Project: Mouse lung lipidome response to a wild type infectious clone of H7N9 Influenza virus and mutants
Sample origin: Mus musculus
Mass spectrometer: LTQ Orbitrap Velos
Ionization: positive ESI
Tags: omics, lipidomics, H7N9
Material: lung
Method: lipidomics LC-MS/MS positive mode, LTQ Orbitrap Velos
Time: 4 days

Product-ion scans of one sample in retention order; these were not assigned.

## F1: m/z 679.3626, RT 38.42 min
<pre>
[183.967:49.9]
[300.269:11.1]
[451.427:12.0]
[494.711:15.7]
[574.360:9.3]
[581.498:17.2]
[587.489:8.3]
[598.583:10.2]
[601.609:11.0]
[602.564:25.8]
[603.333:11.1]
[605.867:10.6]
[616.539:12.4]
[619.365:17.9]
[621.464:12.0]
[633.622:15.1]
[634.777:11.6]
[635.662:8.8]
[644.065:13.0]
[647.590:12.5]
[661.529:100.0]
[662.539:50.3]
</pre>

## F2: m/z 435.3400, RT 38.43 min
<pre>
[95.085:3.6]
[97.102:2.8]
[98.984:100.0]
[109.102:5.9]
[110.974:2.2]
[123.117:4.3]
[149.023:10.3]
[150.027:8.5]
[151.027:4.4]
[151.149:2.7]
[208.954:6.1]
[210.950:13.7]
[212.946:6.6]
[220.836:2.3]
</pre>

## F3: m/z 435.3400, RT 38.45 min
<pre>
[85.108:35.7]
[127.079:65.0]
[128.124:41.1]
[141.075:51.5]
[142.164:58.3]
[143.176:19.9]
[275.198:40.1]
[276.179:57.6]
[277.129:55.1]
[289.177:16.6]
[290.086:58.3]
[291.136:51.9]
[294.192:24.8]
[295.233:53.0]
[308.242:29.0]
[309.238:40.8]
[320.924:28.0]
[322.908:83.0]
[324.878:39.6]
[375.252:20.0]
[417.278:100.0]
[418.302:24.9]
</pre>

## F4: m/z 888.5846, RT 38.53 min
<pre>
[455.370:100.0]
[456.308:74.7]
[604.271:15.3]
[702.532:23.1]
[703.649:73.4]
[716.597:12.1]
[744.561:14.2]
[765.484:11.8]
[784.593:12.7]
[791.104:14.9]
[800.578:75.1]
[801.443:57.2]
[805.502:11.7]
[814.375:29.9]
[815.741:13.6]
[828.524:15.7]
[829.347:32.9]
[833.728:19.6]
[850.789:11.8]
[857.673:53.2]
[870.599:72.7]
[871.869:16.2]
</pre>

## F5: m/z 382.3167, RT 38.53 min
<pre>
[93.074:3.9]
[103.075:100.0]
[123.984:5.2]
[132.943:5.2]
[210.959:4.7]
[222.149:6.5]
[237.243:4.8]
[308.155:5.6]
[382.321:13.7]
</pre>

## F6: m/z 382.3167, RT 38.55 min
<pre>
[102.980:100.0]
[175.072:52.8]
[276.269:2.2]
[309.218:2.2]
[322.099:4.7]
[323.121:2.1]
[324.078:6.6]
[325.192:2.4]
[337.134:24.1]
[338.121:2.2]
[340.245:2.4]
[346.227:3.6]
[350.073:2.9]
[364.244:27.4]
[365.348:4.4]
</pre>

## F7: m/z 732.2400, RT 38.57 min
<pre>
[184.055:100.0]
[355.086:19.9]
[355.991:19.7]
[357.102:36.1]
[371.097:19.5]
[373.048:33.7]
[429.102:33.1]
[430.165:21.1]
[431.064:60.4]
[445.115:16.2]
[446.162:26.7]
[447.137:57.4]
[482.275:14.1]
[591.394:40.8]
[634.129:14.3]
[669.274:62.0]
[673.985:16.0]
[688.091:21.4]
[697.252:15.0]
[713.493:11.9]
[714.611:55.9]
[715.538:67.5]
</pre>

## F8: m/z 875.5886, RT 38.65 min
<pre>
[219.196:12.5]
[517.340:10.4]
[537.281:10.0]
[552.313:14.7]
[580.436:9.3]
[606.522:8.1]
[689.665:18.7]
[690.693:100.0]
[770.675:20.0]
[774.656:12.1]
[787.649:16.9]
[788.682:14.3]
[789.683:18.9]
[790.685:10.5]
[815.679:21.3]
[816.882:13.4]
[830.648:38.5]
[839.902:8.2]
[844.823:23.5]
[857.048:10.8]
[857.732:31.3]
[858.705:8.4]
</pre>

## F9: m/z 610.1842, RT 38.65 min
<pre>
[149.045:19.5]
[167.055:4.6]
[221.084:30.3]
[225.043:2.9]
[239.095:15.3]
[266.999:4.2]
[281.051:15.2]
[285.010:39.3]
[299.062:21.3]
[344.976:5.2]
[355.070:100.0]
[400.985:12.7]
[415.037:9.4]
[418.994:7.4]
</pre>

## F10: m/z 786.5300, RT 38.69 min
<pre>
[184.093:8.0]
[350.246:29.9]
[567.428:6.6]
[568.429:43.6]
[569.385:9.6]
[601.650:64.9]
[606.641:6.8]
[644.765:7.6]
[645.650:28.7]
[646.721:7.7]
[656.508:7.6]
[662.573:6.0]
[663.583:7.3]
[664.595:5.3]
[668.830:5.6]
[723.775:7.4]
[725.701:5.7]
[728.351:13.0]
[730.614:7.1]
[743.526:5.5]
[768.561:100.0]
[769.629:15.6]
</pre>

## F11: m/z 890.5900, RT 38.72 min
<pre>
[283.169:9.6]
[486.421:15.1]
[505.314:8.7]
[606.024:17.6]
[632.470:16.7]
[651.598:100.0]
[652.558:8.7]
[705.720:51.9]
[802.358:31.5]
[803.546:33.0]
[805.321:15.4]
[809.511:11.6]
[814.619:9.5]
[816.490:8.9]
[830.926:30.7]
[845.792:18.2]
[855.285:17.1]
[856.675:8.8]
[858.963:16.1]
[859.618:41.0]
[872.516:55.9]
[873.568:25.0]
</pre>

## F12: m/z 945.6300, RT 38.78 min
<pre>
[213.176:16.4]
[219.170:30.1]
[362.105:34.5]
[440.328:19.8]
[468.073:15.7]
[498.283:17.2]
[552.431:67.0]
[592.420:71.8]
[602.344:17.2]
[647.595:28.5]
[658.429:15.0]
[742.633:19.3]
[763.685:16.4]
[770.538:100.0]
[809.506:18.2]
[825.438:19.9]
[857.653:19.3]
[872.689:17.1]
[883.881:18.0]
[885.647:23.0]
[900.729:98.6]
[927.546:86.6]
</pre>

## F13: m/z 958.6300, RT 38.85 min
<pre>
[283.334:31.1]
[404.368:23.8]
[559.577:21.0]
[570.226:25.7]
[623.684:71.9]
[638.736:20.6]
[649.646:22.5]
[685.686:38.2]
[687.398:27.1]
[750.441:23.6]
[795.379:27.1]
[800.717:21.3]
[806.426:27.5]
[814.068:56.5]
[828.809:32.1]
[842.517:45.6]
[855.484:22.2]
[869.628:24.5]
[898.731:37.4]
[904.212:22.7]
[924.689:27.1]
[940.921:100.0]
</pre>

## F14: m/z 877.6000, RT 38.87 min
<pre>
[309.165:15.2]
[498.356:13.3]
[575.397:15.3]
[608.379:16.5]
[615.339:17.2]
[659.483:17.0]
[692.405:19.5]
[715.444:20.6]
[747.458:18.1]
[786.571:19.8]
[790.466:100.0]
[792.531:97.5]
[814.865:15.1]
[817.664:30.2]
[819.600:20.9]
[832.064:22.8]
[832.698:25.2]
[839.814:13.5]
[841.745:26.3]
[859.583:75.5]
[860.554:29.5]
[877.598:48.2]
</pre>

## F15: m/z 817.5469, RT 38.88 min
<pre>
[102.055:4.3]
[176.992:12.4]
[184.073:62.6]
[185.077:7.9]
[195.003:29.7]
[219.176:8.4]
[313.274:35.9]
[385.275:8.0]
[385.724:4.3]
[407.261:6.2]
[415.224:25.8]
[425.264:7.6]
[433.233:84.4]
[461.194:6.7]
[487.222:28.7]
[505.232:100.0]
[573.479:6.7]
[632.561:5.4]
[637.261:4.1]
[645.484:6.0]
[709.367:4.2]
[799.485:5.7]
</pre>

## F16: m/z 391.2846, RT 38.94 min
<pre>
[113.127:33.5]
[148.959:97.9]
[166.948:18.9]
[261.078:21.7]
[279.127:100.0]
[279.945:2.1]
[373.355:10.0]
</pre>

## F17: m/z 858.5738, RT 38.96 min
<pre>
[207.996:4.4]
[437.310:2.3]
[639.426:2.3]
[651.668:2.4]
[655.619:4.0]
[671.577:4.6]
[672.689:12.0]
[673.550:100.0]
[739.483:3.3]
[760.579:3.3]
[766.682:2.1]
[771.580:36.2]
[795.540:2.9]
[798.558:4.0]
[799.594:2.8]
[814.603:2.1]
[840.562:17.0]
[841.617:5.6]
</pre>

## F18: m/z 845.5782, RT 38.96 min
<pre>
[120.966:4.9]
[124.077:3.1]
[164.055:2.8]
[179.106:3.5]
[184.073:14.8]
[202.183:3.3]
[203.144:5.0]
[217.159:13.7]
[219.174:100.0]
[239.815:2.8]
[260.164:6.6]
[319.697:3.6]
[346.174:7.8]
[385.808:3.6]
[457.219:2.8]
[509.822:3.2]
[549.502:3.1]
[662.479:4.6]
</pre>

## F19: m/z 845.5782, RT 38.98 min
<pre>
[203.152:3.1]
[217.109:12.1]
[219.135:31.6]
[346.187:27.4]
[506.310:3.6]
[507.211:3.1]
[508.365:2.4]
[563.773:9.4]
[564.386:100.0]
[565.017:4.8]
[576.168:5.7]
[632.351:70.8]
[660.685:5.3]
[688.356:12.0]
[726.502:2.2]
[744.422:3.0]
[771.477:2.1]
[782.650:8.6]
[786.659:2.2]
[827.708:10.6]
[845.582:3.5]
</pre>

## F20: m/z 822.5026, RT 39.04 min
<pre>
[164.007:6.7]
[184.073:10.5]
[219.174:14.2]
[241.156:2.9]
[245.151:2.4]
[257.152:1.2]
[270.183:2.5]
[282.147:3.4]
[325.152:6.0]
[330.105:1.2]
[368.159:27.1]
[370.175:3.6]
[382.174:5.2]
[386.169:15.9]
[548.275:1.5]
[586.325:34.6]
[588.340:2.2]
[601.349:4.9]
[604.336:13.6]
[765.433:3.0]
[766.442:7.2]
[822.504:100.0]
</pre>

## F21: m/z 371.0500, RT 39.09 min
<pre>
[111.101:2.5]
[129.027:9.0]
[147.065:12.6]
[161.063:2.1]
[195.099:25.2]
[203.077:2.3]
[237.179:2.3]
[241.167:10.7]
[259.185:37.6]
[269.028:3.7]
[295.069:13.7]
[310.986:11.5]
[313.011:3.2]
[325.366:4.6]
[326.314:2.1]
[329.013:100.0]
[330.176:2.0]
[353.075:22.0]
[355.098:33.5]
</pre>

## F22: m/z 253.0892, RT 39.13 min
<pre>
[111.134:4.5]
[123.103:3.0]
[132.975:2.4]
[134.997:2.8]
[139.123:3.0]
[141.107:3.0]
[155.145:2.6]
[169.048:10.4]
[171.075:2.4]
[175.108:2.6]
[177.043:4.6]
[193.018:24.8]
[193.985:2.5]
[195.000:85.7]
[195.811:4.3]
[197.096:9.7]
[207.182:13.6]
[210.961:100.0]
[217.240:22.6]
[225.219:3.3]
[235.145:99.1]
[236.229:8.0]
</pre>

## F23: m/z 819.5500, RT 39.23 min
<pre>
[337.367:42.2]
[338.339:32.0]
[339.259:44.4]
[340.302:27.7]
[433.250:23.4]
[459.328:25.8]
[462.245:11.2]
[463.217:14.4]
[464.324:9.5]
[481.352:100.0]
[482.244:10.3]
[501.908:9.9]
[507.341:17.2]
[633.859:11.0]
[634.712:86.7]
[654.208:17.3]
[756.543:17.7]
[761.699:9.5]
[774.430:14.5]
[800.969:13.0]
[801.629:53.1]
[802.357:8.3]
</pre>

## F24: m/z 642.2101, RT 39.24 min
<pre>
[96.071:2.7]
[97.949:2.8]
[100.112:4.2]
[114.009:3.1]
[149.046:5.9]
[189.233:2.8]
[223.064:14.6]
[225.044:3.9]
[237.079:47.6]
[281.052:19.7]
[285.010:38.8]
[299.062:20.5]
[341.019:8.6]
[355.070:100.0]
[359.028:19.9]
[359.299:2.6]
[371.100:3.9]
[400.983:4.5]
[406.898:2.7]
[424.660:3.1]
[429.093:4.1]
[623.864:3.0]
</pre>

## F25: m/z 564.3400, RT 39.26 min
<pre>
[219.174:100.0]
[260.165:31.1]
[346.176:20.5]
</pre>

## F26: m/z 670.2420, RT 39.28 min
<pre>
[93.909:4.4]
[113.044:4.4]
[149.045:5.6]
[183.784:5.0]
[221.083:6.5]
[223.064:13.9]
[237.079:20.7]
[245.727:5.3]
[281.052:12.1]
[285.009:25.3]
[299.062:10.0]
[355.070:100.0]
[359.031:14.8]
[394.130:4.4]
[397.198:4.0]
[429.083:5.8]
[502.072:4.2]
[531.381:4.5]
</pre>

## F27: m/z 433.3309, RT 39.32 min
<pre>
[85.097:30.7]
[99.111:17.7]
[127.060:61.3]
[141.077:62.5]
[148.965:8.2]
[275.064:100.0]
[289.144:97.0]
[293.121:24.8]
[307.164:22.5]
[320.964:3.4]
[323.024:2.1]
</pre>

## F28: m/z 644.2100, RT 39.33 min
<pre>
[206.956:3.1]
[223.033:8.5]
[225.043:3.5]
[355.052:11.9]
[356.120:7.6]
[357.046:19.9]
[371.106:16.5]
[372.130:12.0]
[373.136:24.8]
[445.154:6.5]
[446.217:4.7]
[447.182:17.6]
[579.269:5.8]
[593.876:4.2]
[595.115:100.0]
[609.149:15.4]
</pre>

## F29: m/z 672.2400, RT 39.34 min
<pre>
[223.001:8.9]
[224.063:2.5]
[225.044:4.1]
[355.102:26.8]
[356.046:20.1]
[357.036:52.7]
[371.086:27.6]
[372.102:17.7]
[373.062:46.3]
[431.248:2.4]
[445.209:6.4]
[446.100:6.8]
[447.100:30.5]
[573.561:3.0]
[579.156:6.6]
[593.133:3.7]
[594.373:9.9]
[595.159:100.0]
[608.628:4.5]
[609.299:19.2]
[654.250:3.8]
[655.144:2.4]
</pre>

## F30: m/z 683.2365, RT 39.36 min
<pre>
[379.274:18.5]
[417.234:18.3]
[465.406:26.5]
[480.783:22.6]
[498.432:48.6]
[502.468:26.6]
[553.451:28.4]
[585.650:40.0]
[600.721:28.5]
[607.612:25.4]
[619.600:44.1]
[620.370:28.0]
[623.460:28.1]
[624.561:69.2]
[625.677:23.6]
[629.064:26.7]
[637.577:63.0]
[638.480:100.0]
[640.195:23.4]
[649.481:22.8]
[664.641:60.0]
[665.599:88.2]
</pre>

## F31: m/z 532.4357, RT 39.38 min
<pre>
[100.112:100.0]
[105.083:3.3]
[123.081:3.8]
[125.119:3.3]
[176.099:3.3]
[205.081:3.4]
[277.213:5.4]
[287.768:3.5]
[300.012:3.3]
[327.177:3.4]
[330.322:3.8]
[375.172:22.5]
[405.320:3.5]
[431.236:12.7]
[445.802:3.6]
[487.301:6.0]
</pre>

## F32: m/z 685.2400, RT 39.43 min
<pre>
[221.058:2.1]
[341.049:9.5]
[342.060:10.1]
[355.031:10.1]
[356.042:14.7]
[393.126:2.4]
[429.071:51.4]
[430.053:100.0]
[431.116:3.1]
[446.196:3.2]
[491.250:2.7]
[520.227:2.5]
[549.690:2.6]
[580.319:3.1]
[597.302:2.4]
[608.491:2.4]
[625.594:4.2]
[627.322:7.4]
[649.522:3.1]
[666.852:2.5]
[667.670:8.7]
[668.426:3.7]
</pre>

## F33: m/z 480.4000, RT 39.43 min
<pre>
[100.112:23.1]
[161.926:4.8]
[174.149:18.3]
[177.971:4.7]
[417.190:4.9]
[480.402:100.0]
</pre>

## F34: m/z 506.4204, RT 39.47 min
<pre>
[141.082:3.5]
[155.052:9.4]
[186.119:3.0]
[219.146:3.2]
[265.234:4.9]
[283.116:5.0]
[284.217:3.2]
[289.186:5.8]
[353.162:3.2]
[395.251:3.2]
[407.386:3.2]
[409.234:7.3]
[418.177:4.8]
[419.247:29.1]
[443.278:9.8]
[446.458:5.4]
[461.302:100.0]
[470.523:2.9]
[488.450:27.9]
[489.388:12.8]
[490.205:7.9]
[497.406:2.9]
</pre>

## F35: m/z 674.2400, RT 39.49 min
<pre>
[223.090:8.5]
[225.036:5.2]
[355.119:7.2]
[356.081:11.4]
[357.036:36.9]
[358.062:18.5]
[359.101:21.2]
[371.136:5.3]
[373.082:34.0]
[374.107:17.2]
[375.141:16.5]
[447.168:15.5]
[448.110:10.1]
[449.141:23.6]
[581.217:6.0]
[595.365:5.1]
[596.428:22.4]
[597.176:100.0]
[611.218:20.6]
[655.562:7.1]
[656.541:15.4]
[657.562:13.3]
</pre>

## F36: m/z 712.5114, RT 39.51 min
<pre>
[264.217:14.9]
[292.191:18.9]
[354.266:16.6]
[361.421:16.5]
[375.319:19.0]
[409.188:14.8]
[449.342:20.3]
[450.540:33.4]
[476.413:18.5]
[575.698:17.6]
[585.532:20.0]
[588.591:15.8]
[625.484:21.3]
[631.231:16.7]
[636.402:16.4]
[648.804:15.8]
[649.718:33.3]
[652.622:31.4]
[667.420:44.7]
[676.464:21.7]
[694.426:100.0]
[695.494:21.7]
</pre>

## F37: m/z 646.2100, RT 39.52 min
<pre>
[222.953:3.0]
[224.004:3.3]
[225.049:6.8]
[355.085:4.8]
[356.118:4.4]
[357.114:18.7]
[357.995:8.1]
[359.077:12.0]
[371.180:4.2]
[372.069:6.3]
[373.015:24.8]
[374.122:16.2]
[375.137:15.4]
[447.098:9.6]
[448.092:6.2]
[449.157:14.7]
[581.003:5.6]
[597.031:100.0]
[597.995:2.9]
[611.231:13.9]
[627.538:3.3]
[628.596:7.8]
</pre>

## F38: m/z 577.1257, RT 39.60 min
<pre>
[221.031:31.1]
[239.198:14.9]
[265.272:22.1]
[281.053:15.7]
[355.074:66.9]
[366.272:9.7]
[371.262:14.7]
[392.244:9.0]
[415.045:31.0]
[445.099:12.5]
[489.163:30.3]
[501.271:10.5]
[503.115:17.7]
[517.359:43.9]
[518.820:10.3]
[519.480:16.7]
[531.553:9.7]
[534.237:12.9]
[548.250:14.0]
[558.634:34.4]
[559.538:100.0]
[560.468:23.2]
</pre>

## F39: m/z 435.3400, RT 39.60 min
<pre>
[98.984:100.0]
[123.117:3.8]
[137.132:2.5]
[149.023:15.9]
[150.026:10.9]
[151.027:3.3]
[208.952:8.0]
[210.950:20.0]
[212.947:5.6]
[435.346:6.2]
</pre>

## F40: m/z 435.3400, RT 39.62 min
<pre>
[86.084:17.8]
[99.093:25.2]
[127.068:56.5]
[128.053:42.9]
[141.137:41.2]
[142.099:57.3]
[143.190:15.9]
[275.339:30.0]
[276.167:79.9]
[277.101:88.6]
[289.086:27.8]
[290.168:100.0]
[291.256:79.2]
[294.206:16.9]
[295.246:24.0]
[308.198:18.5]
[309.160:27.3]
[321.014:34.3]
[322.869:97.0]
[324.910:23.3]
[417.384:59.0]
[435.342:18.0]
</pre>

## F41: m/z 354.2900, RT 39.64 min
<pre>
[103.073:100.0]
[175.093:68.7]
[267.027:34.0]
[309.274:3.6]
[336.137:7.8]
[337.264:34.6]
[339.058:2.5]
</pre>

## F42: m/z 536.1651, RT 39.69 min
<pre>
[147.066:3.0]
[149.045:54.3]
[167.055:12.8]
[221.084:12.0]
[223.064:10.2]
[225.043:4.1]
[239.095:5.1]
[281.051:76.1]
[299.062:100.0]
[326.966:5.9]
[341.018:8.7]
[344.976:24.1]
[355.070:2.2]
[359.029:15.1]
[415.037:44.6]
[476.870:2.0]
[503.107:2.1]
</pre>

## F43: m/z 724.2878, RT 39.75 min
<pre>
[360.358:11.3]
[361.292:13.1]
[364.250:29.2]
[365.312:38.9]
[366.318:17.7]
[446.452:9.8]
[539.513:15.6]
[552.557:17.1]
[581.520:14.0]
[583.599:21.5]
[594.656:12.4]
[619.180:10.2]
[626.615:33.0]
[643.662:16.8]
[661.506:29.6]
[664.650:10.6]
[665.505:22.3]
[666.574:21.1]
[679.599:17.4]
[681.699:11.8]
[706.491:100.0]
[707.449:9.7]
</pre>

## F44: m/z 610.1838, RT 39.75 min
<pre>
[149.045:17.0]
[167.055:3.2]
[221.084:25.3]
[225.043:2.2]
[239.095:14.6]
[266.998:3.2]
[281.051:14.8]
[285.010:31.6]
[299.062:18.5]
[344.977:5.1]
[355.070:100.0]
[373.079:2.1]
[400.985:10.9]
[415.037:8.2]
[418.994:6.2]
</pre>

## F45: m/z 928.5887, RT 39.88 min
<pre>
[286.938:42.5]
[288.031:5.6]
[313.301:3.5]
[537.365:2.1]
[623.572:100.0]
[624.514:3.5]
[664.625:4.9]
[766.592:2.6]
[883.368:4.8]
[910.352:2.2]
</pre>

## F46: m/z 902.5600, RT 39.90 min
<pre>
[287.070:14.6]
[439.912:11.4]
[455.314:27.9]
[456.368:13.4]
[470.490:14.5]
[547.131:12.1]
[584.363:11.3]
[597.612:24.3]
[717.644:30.5]
[740.686:20.1]
[814.966:15.1]
[815.622:100.0]
[816.590:12.6]
[817.611:45.4]
[842.607:36.2]
[844.377:16.7]
[848.642:15.0]
[866.657:17.1]
[867.644:17.9]
[871.393:12.3]
[884.785:31.3]
[885.693:25.6]
</pre>

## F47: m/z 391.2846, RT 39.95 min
<pre>
[71.095:12.5]
[113.057:32.6]
[148.933:100.0]
[166.992:22.4]
[261.078:21.8]
[279.060:97.7]
[279.725:5.2]
[373.201:7.3]
</pre>

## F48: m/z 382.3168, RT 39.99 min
<pre>
[103.075:100.0]
[175.037:52.1]
[319.224:2.7]
[322.138:7.1]
[324.237:3.5]
[325.276:3.0]
[327.185:2.1]
[336.303:4.3]
[337.239:30.1]
[338.361:4.8]
[346.374:6.2]
[347.169:2.7]
[364.226:35.0]
[365.327:9.0]
</pre>

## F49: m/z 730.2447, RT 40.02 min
<pre>
[223.064:13.0]
[281.150:26.5]
[297.162:23.3]
[341.018:14.1]
[355.060:44.8]
[371.106:50.5]
[429.076:100.0]
[445.137:89.8]
[503.252:10.5]
[505.102:14.9]
[519.178:9.3]
[545.533:8.6]
[589.632:13.3]
[631.629:9.7]
[655.953:10.4]
[666.616:22.1]
[667.342:56.2]
[685.421:33.9]
[694.452:9.3]
[711.840:18.0]
[712.578:52.3]
[713.542:16.5]
</pre>

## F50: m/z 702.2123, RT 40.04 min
<pre>
[184.032:100.0]
[185.033:4.4]
[355.329:4.8]
[371.136:8.4]
[429.305:6.7]
[445.305:8.4]
[481.474:4.5]
[503.513:7.9]
[507.325:4.4]
[540.701:4.8]
[542.516:4.0]
[602.564:4.6]
[604.560:5.5]
[639.625:4.4]
[642.570:5.6]
[644.669:9.8]
[657.702:4.1]
[666.452:5.2]
[667.273:9.6]
[683.972:6.8]
[684.709:32.7]
[685.715:10.3]
</pre>

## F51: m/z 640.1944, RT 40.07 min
<pre>
[280.988:94.3]
[296.972:100.0]
[298.344:3.4]
[299.065:27.0]
[355.003:51.6]
[355.945:3.5]
[371.088:18.5]
[372.948:12.7]
[445.094:6.6]
[455.368:6.8]
[553.018:4.5]
[558.559:3.8]
[576.600:5.5]
[577.559:8.5]
[580.074:9.1]
[583.215:9.5]
[584.287:3.4]
[594.977:71.3]
[596.088:6.2]
[621.581:11.9]
[622.418:23.0]
[623.521:5.3]
</pre>

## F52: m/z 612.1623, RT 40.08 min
<pre>
[149.045:24.4]
[151.042:6.0]
[167.055:6.5]
[221.084:22.7]
[222.086:8.6]
[223.081:12.5]
[239.095:13.5]
[281.052:16.9]
[282.053:5.6]
[285.010:30.5]
[286.010:11.9]
[287.006:19.2]
[299.062:18.7]
[300.061:8.9]
[301.059:11.0]
[355.070:61.9]
[356.070:37.6]
[357.067:100.0]
[402.984:9.0]
[416.040:6.1]
[417.035:11.1]
[420.993:8.8]
</pre>

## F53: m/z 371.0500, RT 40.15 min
<pre>
[128.962:13.0]
[146.981:9.7]
[195.060:19.9]
[203.050:3.6]
[241.093:14.7]
[259.145:38.6]
[269.035:3.4]
[294.919:11.6]
[307.268:2.2]
[310.983:11.0]
[313.075:2.6]
[325.231:3.0]
[326.180:3.7]
[328.975:100.0]
[329.821:2.8]
[353.163:19.0]
[354.096:2.4]
[355.053:55.3]
</pre>

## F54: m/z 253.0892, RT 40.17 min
<pre>
[99.040:2.7]
[109.118:2.9]
[123.102:3.5]
[141.114:5.4]
[150.940:2.8]
[153.098:9.1]
[169.146:12.6]
[171.073:3.7]
[174.915:3.1]
[177.103:7.0]
[178.975:3.1]
[183.022:2.7]
[193.040:15.5]
[194.944:78.7]
[195.802:5.4]
[197.164:9.2]
[207.112:14.5]
[210.943:91.0]
[217.185:15.4]
[225.244:5.5]
[235.137:100.0]
[236.201:3.3]
</pre>

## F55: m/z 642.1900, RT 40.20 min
<pre>
[223.113:12.5]
[281.063:74.1]
[282.037:25.8]
[282.984:33.7]
[297.134:60.1]
[298.165:24.2]
[299.095:92.8]
[301.130:20.9]
[355.114:68.6]
[356.128:15.5]
[357.160:36.3]
[371.100:91.3]
[373.164:16.4]
[445.187:29.5]
[577.187:14.4]
[579.124:17.0]
[593.192:100.0]
[596.578:45.5]
[597.318:51.2]
[607.349:21.0]
[623.574:12.5]
[624.590:31.2]
</pre>

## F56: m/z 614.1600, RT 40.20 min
<pre>
[281.014:17.9]
[282.073:10.7]
[283.066:22.9]
[297.124:21.2]
[298.096:9.0]
[299.082:36.4]
[300.163:3.5]
[301.065:8.5]
[355.097:5.3]
[356.092:9.7]
[357.045:16.5]
[358.270:5.4]
[359.113:2.7]
[372.392:2.3]
[373.130:6.9]
[375.158:4.3]
[551.287:2.0]
[556.245:3.0]
[569.587:3.9]
[595.942:15.8]
[597.109:100.0]
</pre>

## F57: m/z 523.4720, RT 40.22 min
<pre>
[109.056:13.9]
[111.045:6.7]
[123.032:19.7]
[125.071:4.6]
[137.064:16.0]
[139.119:2.8]
[151.135:5.9]
[165.113:5.3]
[193.202:6.6]
[211.138:100.0]
[221.175:8.4]
[239.128:91.3]
[240.101:7.1]
[267.191:3.2]
[435.280:2.4]
[460.390:2.8]
[463.240:2.7]
[465.227:3.3]
[478.332:2.1]
[504.334:4.2]
[505.379:19.3]
[506.370:3.7]
</pre>

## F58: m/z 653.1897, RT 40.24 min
<pre>
[227.210:10.4]
[341.294:16.2]
[365.265:13.3]
[431.529:10.4]
[447.156:100.0]
[451.360:11.9]
[468.428:20.6]
[505.748:13.8]
[521.453:10.1]
[571.467:10.4]
[577.538:15.1]
[589.560:20.4]
[590.563:10.7]
[593.706:19.5]
[595.453:32.7]
[597.385:23.8]
[607.416:17.4]
[608.563:30.6]
[617.033:12.1]
[635.494:63.7]
[636.503:17.5]
[637.349:17.1]
</pre>

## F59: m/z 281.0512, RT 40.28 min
<pre>
[104.965:4.8]
[123.122:9.6]
[137.176:11.6]
[141.153:5.6]
[148.915:5.4]
[151.131:4.2]
[155.157:4.5]
[161.078:8.5]
[169.136:11.3]
[183.233:5.8]
[197.183:3.8]
[207.147:9.8]
[221.140:12.8]
[223.154:9.4]
[235.196:13.6]
[238.281:4.1]
[239.181:14.5]
[244.292:4.1]
[245.282:32.5]
[253.219:4.4]
[262.317:9.4]
[263.200:100.0]
</pre>

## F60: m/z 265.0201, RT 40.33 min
<pre>
[95.076:4.4]
[133.006:3.0]
[137.078:5.8]
[161.185:2.9]
[167.105:7.1]
[181.033:5.3]
[183.134:3.4]
[191.215:4.2]
[192.943:6.0]
[195.130:5.3]
[203.160:4.0]
[204.847:14.1]
[207.223:7.0]
[209.260:3.6]
[219.248:6.0]
[222.175:2.9]
[223.092:6.8]
[229.195:10.6]
[237.242:4.2]
[246.188:3.1]
[247.180:100.0]
[248.121:6.9]
</pre>
